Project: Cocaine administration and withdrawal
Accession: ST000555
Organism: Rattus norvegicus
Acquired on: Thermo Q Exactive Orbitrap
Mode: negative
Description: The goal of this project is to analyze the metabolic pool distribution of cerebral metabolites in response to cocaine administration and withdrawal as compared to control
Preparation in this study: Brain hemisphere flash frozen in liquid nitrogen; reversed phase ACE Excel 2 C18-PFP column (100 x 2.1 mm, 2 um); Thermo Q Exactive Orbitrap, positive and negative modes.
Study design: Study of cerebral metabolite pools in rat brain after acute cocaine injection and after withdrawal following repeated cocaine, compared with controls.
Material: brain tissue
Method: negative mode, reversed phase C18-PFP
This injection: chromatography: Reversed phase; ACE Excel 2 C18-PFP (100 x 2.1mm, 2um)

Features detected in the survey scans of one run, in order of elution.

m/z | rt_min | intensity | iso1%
634.7 | 5.98 | 3.1e4 | -
630.7 | 5.98 | 2.9e4 | -
672.7 | 5.98 | 2.9e4 | -
535.6 | 5.98 | 2.8e4 | -
519.5 | 5.98 | 2.0e4 | -
620.7 | 5.98 | 2.0e4 | -
732.6 | 5.98 | 1.7e4 | 59
643.4 | 5.98 | 1.6e4 | -
774.7 | 5.98 | 1.6e4 | -
689.3 | 5.98 | 1.6e4 | -
827.2 | 5.98 | 1.6e4 | -
930.3 | 5.98 | 1.5e4 | -
816.1 | 5.98 | 1.4e4 | -
898.7 | 5.98 | 1.3e4 | -
964.8 | 5.98 | 1.2e4 | -
800.4 | 5.98 | 1.1e4 | -
523.4 | 5.98 | 1.1e4 | -
801.5 | 5.98 | 1.1e4 | -
947.9 | 5.98 | 9.6e3 | -
813.7 | 5.98 | 8.7e3 | -
756.9 | 5.98 | 8.2e3 | -
578.1 | 5.98 | 7.0e3 | -
680.8 | 5.98 | 6.8e3 | -
500.1 | 5.98 | 6.7e3 | -
825.8 | 5.98 | 3.5e4 | -
691.6 | 5.98 | 2.8e4 | -
347.4 | 5.98 | 2.7e4 | -
405.4 | 5.98 | 2.6e4 | -
692.5 | 5.98 | 2.5e4 | -
633.8 | 5.98 | 2.3e4 | -
927.8 | 5.98 | 1.5e4 | -
922.0 | 5.98 | 1.1e4 | -
584.5 | 5.98 | 9.4e3 | -
336.5 | 5.98 | 8.9e3 | -
783.5 | 5.98 | 6.5e3 | -
561.6 | 5.99 | 3.9e4 | 53
849.4 | 5.99 | 3.5e4 | -
649.7 | 5.99 | 3.4e4 | -
910.1 | 5.99 | 2.6e4 | -
606.7 | 5.99 | 2.1e4 | -
901.0 | 5.99 | 1.8e4 | -
657.1 | 5.99 | 1.8e4 | -
958.0 | 5.99 | 1.7e4 | -
563.6 | 5.99 | 1.3e4 | 46
418.5 | 5.99 | 1.3e4 | -
709.1 | 5.99 | 1.2e4 | -
919.3 | 5.99 | 1.1e4 | -
935.9 | 5.99 | 1.0e4 | -
437.1 | 5.99 | 9.7e3 | -
439.2 | 5.99 | 8.5e3 | -
273.1 | 5.99 | 8.4e3 | -
135.0 | 5.99 | 7.9e3 | -
407.5 | 5.99 | 7.8e3 | -
335.4 | 5.99 | 7.2e3 | -
677.6 | 5.99 | 6.6e3 | -
503.6 | 5.99 | 6.0e3 | -
355.3 | 6.00 | 3.5e4 | -
536.6 | 6.00 | 2.5e4 | 36
895.4 | 6.00 | 1.8e4 | -
652.5 | 6.00 | 1.7e4 | -
914.3 | 6.00 | 1.7e4 | -
744.5 | 6.00 | 1.7e4 | -
847.7 | 6.00 | 1.7e4 | -
828.2 | 6.00 | 1.6e4 | -
591.7 | 6.00 | 1.2e4 | -
374.5 | 6.00 | 1.2e4 | -
706.5 | 6.00 | 1.2e4 | -
956.9 | 6.00 | 1.1e4 | -
310.6 | 6.00 | 1.0e4 | -
678.7 | 6.00 | 9.5e3 | -
711.5 | 6.00 | 9.3e3 | -
373.2 | 6.00 | 8.7e3 | -
771.8 | 6.00 | 8.2e3 | -
966.6 | 6.00 | 7.7e3 | -
423.7 | 6.00 | 7.5e3 | -
781.3 | 6.00 | 7.1e3 | -
165.0 | 6.00 | 6.5e3 | -
901.5 | 6.00 | 3.9e4 | -
417.3 | 6.00 | 2.5e4 | -
408.4 | 6.00 | 2.3e4 | -
990.9 | 6.00 | 2.0e4 | -
952.5 | 6.00 | 1.9e4 | -
970.1 | 6.00 | 1.8e4 | -
675.7 | 6.00 | 1.6e4 | -
602.6 | 6.00 | 1.6e4 | -
819.3 | 6.00 | 1.5e4 | -
228.3 | 6.00 | 1.3e4 | -
183.2 | 6.00 | 1.1e4 | -
278.5 | 6.00 | 1.1e4 | -
189.1 | 6.00 | 8.1e3 | -
430.8 | 6.00 | 7.6e3 | -
703.5 | 6.00 | 7.2e3 | -
340.5 | 6.00 | 6.1e3 | -
478.5 | 6.01 | 2.3e4 | -
899.2 | 6.01 | 2.1e4 | -
658.0 | 6.01 | 1.5e4 | -
293.3 | 6.01 | 1.5e4 | -
95.0 | 6.01 | 1.4e4 | -
802.8 | 6.01 | 1.2e4 | -
912.4 | 6.01 | 1.2e4 | -
628.5 | 6.01 | 1.2e4 | -
453.5 | 6.01 | 8.8e3 | -
348.4 | 6.01 | 8.7e3 | -
249.3 | 6.01 | 8.3e3 | -
725.4 | 6.01 | 7.6e3 | -
363.2 | 6.01 | 5.9e3 | -
642.9 | 6.02 | 2.8e4 | -
452.4 | 6.02 | 1.8e4 | -
916.6 | 6.02 | 1.7e4 | -
655.7 | 6.02 | 1.7e4 | -
972.2 | 6.02 | 1.6e4 | -
566.2 | 6.02 | 1.4e4 | -
653.5 | 6.02 | 1.3e4 | -
85.0 | 6.02 | 1.3e4 | -
956.0 | 6.02 | 1.2e4 | -
840.5 | 6.02 | 1.2e4 | -
360.4 | 6.02 | 1.2e4 | -
691.4 | 6.02 | 1.1e4 | -
939.3 | 6.02 | 1.0e4 | -
999.7 | 6.02 | 1.0e4 | -
994.9 | 6.02 | 8.1e3 | -
843.0 | 6.02 | 6.4e3 | -
743.6 | 6.02 | 3.5e4 | -
301.3 | 6.02 | 3.3e4 | -
665.9 | 6.02 | 2.4e4 | -
581.4 | 6.02 | 2.1e4 | -
729.8 | 6.02 | 2.0e4 | -
606.1 | 6.02 | 1.3e4 | -
922.6 | 6.02 | 1.3e4 | -
629.4 | 6.02 | 1.2e4 | -
411.3 | 6.02 | 1.2e4 | -
603.8 | 6.02 | 1.1e4 | -
619.5 | 6.02 | 1.1e4 | -
556.5 | 6.02 | 9.9e3 | -
793.6 | 6.02 | 9.3e3 | -
951.5 | 6.02 | 8.7e3 | -
838.0 | 6.02 | 7.4e3 | -
681.6 | 6.02 | 6.9e3 | -
959.8 | 6.03 | 2.2e4 | -
370.9 | 6.03 | 1.9e4 | 29
659.6 | 6.03 | 1.8e4 | -
990.2 | 6.03 | 1.5e4 | -
627.5 | 6.03 | 1.5e4 | -
498.4 | 6.03 | 1.3e4 | 46
651.4 | 6.03 | 1.1e4 | -
978.0 | 6.03 | 1.1e4 | -
699.5 | 6.03 | 9.5e3 | -
600.7 | 6.03 | 8.6e3 | -
795.8 | 6.03 | 8.3e3 | 72
953.5 | 6.03 | 7.5e3 | -
671.6 | 6.03 | 6.0e3 | -
804.3 | 6.04 | 1.6e4 | -
676.7 | 6.04 | 1.4e4 | -
985.6 | 6.04 | 1.3e4 | -
845.8 | 6.04 | 1.1e4 | -
996.1 | 6.04 | 1.1e4 | -
893.0 | 6.04 | 9.8e3 | -
187.1 | 6.04 | 7.3e3 | -
822.9 | 6.04 | 6.6e3 | -
826.3 | 6.04 | 2.9e4 | -
798.4 | 6.04 | 1.7e4 | -
756.8 | 6.04 | 8.8e3 | -
651.6 | 6.04 | 7.0e3 | -
365.3 | 6.04 | 6.9e3 | -
926.3 | 6.04 | 6.1e3 | -
326.4 | 6.05 | 1.8e4 | -
828.8 | 6.05 | 1.4e4 | -
894.3 | 6.05 | 1.4e4 | -
882.9 | 6.05 | 1.0e4 | -
983.6 | 6.05 | 1.0e4 | -
921.8 | 6.05 | 7.9e3 | -
709.9 | 6.05 | 7.4e3 | -
507.5 | 6.05 | 7.0e3 | -
844.7 | 6.05 | 6.6e3 | -
498.7 | 6.05 | 6.5e3 | -
906.5 | 6.06 | 1.4e4 | -
917.0 | 6.06 | 1.3e4 | -
795.4 | 6.06 | 1.1e4 | -
415.9 | 6.06 | 9.7e3 | -
839.8 | 6.06 | 9.3e3 | -
390.3 | 6.06 | 8.1e3 | -
724.6 | 6.06 | 7.4e3 | -
968.3 | 6.06 | 7.1e3 | -
161.0 | 6.06 | 6.3e3 | -
610.4 | 6.06 | 5.7e3 | -
643.1 | 6.07 | 2.7e4 | 58
915.5 | 6.07 | 2.2e4 | -
954.5 | 6.07 | 1.5e4 | -
364.4 | 6.07 | 1.3e4 | -
939.6 | 6.07 | 1.1e4 | -
868.5 | 6.07 | 8.8e3 | -
439.4 | 6.07 | 6.5e3 | -
958.6 | 6.07 | 3.0e4 | -
654.9 | 6.07 | 2.6e4 | -
805.3 | 6.07 | 1.4e4 | -
825.5 | 6.07 | 1.3e4 | -
604.6 | 6.07 | 1.1e4 | -
934.9 | 6.07 | 1.0e4 | -
929.2 | 6.07 | 9.7e3 | -
974.5 | 6.07 | 9.7e3 | -
932.2 | 6.07 | 9.6e3 | -
694.6 | 6.07 | 8.4e3 | -
677.6 | 6.07 | 5.9e3 | -
818.2 | 6.08 | 3.1e4 | -
803.9 | 6.08 | 1.8e4 | -
932.8 | 6.08 | 1.7e4 | -
829.6 | 6.08 | 1.4e4 | 73
389.3 | 6.08 | 1.4e4 | -
927.1 | 6.08 | 1.3e4 | -
298.4 | 6.08 | 1.3e4 | -
907.5 | 6.08 | 1.1e4 | -
977.2 | 6.08 | 7.3e3 | -
576.6 | 6.08 | 6.6e3 | -
971.3 | 6.08 | 6.2e3 | -
841.8 | 6.08 | 5.8e3 | -
311.3 | 6.09 | 1.7e4 | -
404.4 | 6.09 | 1.4e4 | -
908.4 | 6.09 | 1.2e4 | -
741.8 | 6.09 | 1.2e4 | -
871.4 | 6.09 | 1.2e4 | -
451.5 | 6.09 | 1.0e4 | -
302.3 | 6.09 | 9.8e3 | -
435.3 | 6.09 | 9.5e3 | -
343.3 | 6.09 | 9.2e3 | -
963.8 | 6.09 | 9.0e3 | -
434.4 | 6.09 | 8.0e3 | -
639.5 | 6.09 | 8.0e3 | -
638.8 | 6.09 | 7.9e3 | -
840.3 | 6.09 | 7.4e3 | -
313.2 | 6.09 | 7.0e3 | -
763.5 | 6.09 | 6.3e3 | -
398.4 | 6.09 | 5.7e3 | -
863.3 | 6.10 | 2.4e4 | -
429.4 | 6.10 | 2.4e4 | -
916.2 | 6.10 | 1.6e4 | -
920.4 | 6.10 | 1.4e4 | -
925.3 | 6.10 | 1.3e4 | -
305.3 | 6.10 | 1.2e4 | -
965.6 | 6.10 | 1.1e4 | -
393.8 | 6.10 | 1.0e4 | -
315.3 | 6.10 | 9.9e3 | -
802.3 | 6.10 | 7.9e3 | -
770.5 | 6.10 | 7.0e3 | -
312.3 | 6.10 | 6.3e3 | -
912.2 | 6.10 | 2.7e4 | -
809.7 | 6.10 | 2.1e4 | -
980.3 | 6.10 | 2.0e4 | -
895.3 | 6.10 | 1.8e4 | -
900.3 | 6.10 | 1.6e4 | -
267.3 | 6.10 | 1.5e4 | -
392.7 | 6.10 | 1.4e4 | -
923.3 | 6.10 | 1.2e4 | -
918.4 | 6.10 | 1.2e4 | -
815.9 | 6.10 | 1.1e4 | -
985.2 | 6.10 | 8.7e3 | -
652.9 | 6.10 | 8.6e3 | -
682.7 | 6.10 | 8.5e3 | -
384.7 | 6.10 | 8.1e3 | -
754.5 | 6.10 | 7.4e3 | -
670.1 | 6.10 | 6.5e3 | -
364.2 | 6.10 | 6.4e3 | -
701.6 | 6.10 | 6.4e3 | -
822.6 | 6.10 | 6.1e3 | -
700.5 | 6.10 | 6.0e3 | -
826.0 | 6.11 | 2.3e4 | -
911.2 | 6.11 | 1.6e4 | -
885.5 | 6.11 | 1.3e4 | -
941.0 | 6.11 | 1.2e4 | -
667.7 | 6.11 | 1.2e4 | -
960.9 | 6.11 | 1.2e4 | -
906.0 | 6.11 | 1.1e4 | -
340.7 | 6.11 | 1.1e4 | -
697.6 | 6.11 | 1.1e4 | -
856.7 | 6.11 | 9.1e3 | -
775.6 | 6.11 | 8.6e3 | -
352.5 | 6.11 | 8.2e3 | -
527.4 | 6.11 | 7.2e3 | -
776.9 | 6.11 | 7.1e3 | -
472.4 | 6.11 | 6.3e3 | -
812.6 | 6.12 | 1.9e4 | -
915.8 | 6.12 | 1.6e4 | -
728.7 | 6.12 | 1.5e4 | -
994.4 | 6.12 | 1.4e4 | -
929.8 | 6.12 | 1.0e4 | -
947.4 | 6.12 | 9.6e3 | -
764.5 | 6.12 | 8.6e3 | -
946.0 | 6.12 | 8.6e3 | -
969.5 | 6.12 | 7.2e3 | -
999.6 | 6.12 | 6.5e3 | -
931.3 | 6.13 | 1.6e4 | -
666.7 | 6.13 | 1.1e4 | -
852.6 | 6.13 | 1.1e4 | -
830.8 | 6.13 | 1.0e4 | -
623.6 | 6.13 | 9.5e3 | -
882.6 | 6.13 | 9.4e3 | -
804.9 | 6.13 | 7.6e3 | -
375.0 | 6.13 | 6.5e3 | -
979.6 | 6.13 | 2.4e4 | -
846.8 | 6.13 | 1.4e4 | -
855.7 | 6.13 | 1.2e4 | -
938.2 | 6.13 | 1.2e4 | -
740.7 | 6.13 | 9.8e3 | -
239.0 | 6.13 | 6.4e3 | -
537.6 | 6.13 | 6.2e3 | -
781.5 | 6.13 | 5.8e3 | -
978.6 | 6.14 | 2.0e4 | -
643.4 | 6.14 | 1.9e4 | -
657.8 | 6.14 | 1.2e4 | -
924.1 | 6.14 | 1.2e4 | -
989.8 | 6.14 | 1.2e4 | -
465.5 | 6.14 | 9.8e3 | -
869.3 | 6.14 | 9.0e3 | -
705.7 | 6.14 | 7.3e3 | -
702.7 | 6.14 | 7.3e3 | -
922.9 | 6.14 | 6.8e3 | -
797.3 | 6.14 | 6.4e3 | -
680.8 | 6.14 | 6.1e3 | -
747.1 | 6.14 | 5.7e3 | -
642.6 | 6.15 | 1.9e4 | -
924.4 | 6.15 | 1.7e4 | -
917.5 | 6.15 | 1.5e4 | -
824.2 | 6.15 | 1.5e4 | -
696.5 | 6.15 | 1.4e4 | -
942.7 | 6.15 | 1.1e4 | -
905.0 | 6.15 | 1.1e4 | -
750.5 | 6.15 | 8.1e3 | -
354.9 | 6.15 | 8.0e3 | -
995.5 | 6.15 | 7.0e3 | -
745.3 | 6.15 | 6.0e3 | -
731.2 | 6.16 | 1.4e4 | -
836.7 | 6.16 | 1.1e4 | -
664.7 | 6.16 | 1.0e4 | -
934.3 | 6.16 | 9.9e3 | 86
628.9 | 6.16 | 8.3e3 | -
948.1 | 6.16 | 8.0e3 | 32
782.5 | 6.16 | 7.0e3 | -
998.3 | 6.16 | 5.7e3 | 90
790.5 | 6.16 | 2.2e4 | -
827.3 | 6.16 | 1.1e4 | -
893.3 | 6.16 | 1.0e4 | -
853.9 | 6.16 | 9.8e3 | -
828.0 | 6.16 | 9.5e3 | -
962.2 | 6.16 | 8.4e3 | 63
668.7 | 6.16 | 7.8e3 | -
652.5 | 6.16 | 7.5e3 | -
595.3 | 6.16 | 6.8e3 | -
970.2 | 6.16 | 6.6e3 | -
716.6 | 6.17 | 2.0e4 | -
958.1 | 6.17 | 2.0e4 | -
860.7 | 6.17 | 1.9e4 | -
644.8 | 6.17 | 1.3e4 | -
964.2 | 6.17 | 9.9e3 | 57
607.0 | 6.17 | 9.8e3 | -
739.3 | 6.17 | 7.9e3 | -
961.2 | 6.17 | 7.4e3 | -
315.0 | 6.17 | 6.7e3 | -
747.6 | 6.17 | 6.2e3 | -
678.7 | 6.17 | 6.1e3 | -
653.4 | 6.17 | 5.7e3 | -
988.2 | 6.17 | 5.6e3 | -
758.5 | 6.18 | 3.2e4 | -
393.2 | 6.18 | 2.7e4 | 25
422.7 | 6.18 | 2.5e4 | -
858.6 | 6.18 | 2.0e4 | -
886.0 | 6.18 | 1.7e4 | -
914.4 | 6.18 | 1.6e4 | -
882.3 | 6.18 | 1.5e4 | -
928.4 | 6.18 | 1.3e4 | -
339.4 | 6.18 | 1.2e4 | -
906.4 | 6.18 | 1.0e4 | -
776.4 | 6.18 | 1.0e4 | -
370.6 | 6.18 | 8.9e3 | -
777.4 | 6.18 | 8.4e3 | -
995.8 | 6.18 | 7.5e3 | -
921.7 | 6.18 | 6.8e3 | -
158.2 | 6.18 | 6.0e3 | -
772.8 | 6.19 | 1.5e4 | -
979.2 | 6.19 | 1.4e4 | -
943.6 | 6.19 | 1.4e4 | -
644.2 | 6.19 | 1.4e4 | -
868.3 | 6.19 | 1.0e4 | -
986.5 | 6.19 | 9.8e3 | -
727.8 | 6.19 | 9.5e3 | -
993.7 | 6.19 | 9.5e3 | -
308.4 | 6.19 | 7.4e3 | -
971.0 | 6.19 | 7.1e3 | -
990.8 | 6.19 | 6.5e3 | -
916.3 | 6.19 | 2.0e4 | -
654.7 | 6.19 | 1.3e4 | -
741.7 | 6.19 | 1.3e4 | -
378.9 | 6.19 | 1.3e4 | -
666.5 | 6.19 | 1.1e4 | -
667.6 | 6.19 | 1.1e4 | -
676.2 | 6.19 | 9.2e3 | -
675.0 | 6.19 | 7.6e3 | -
287.2 | 6.19 | 6.7e3 | -
788.7 | 6.19 | 5.9e3 | -
811.6 | 6.20 | 3.8e4 | -
709.6 | 6.20 | 1.8e4 | -
883.5 | 6.20 | 1.5e4 | -
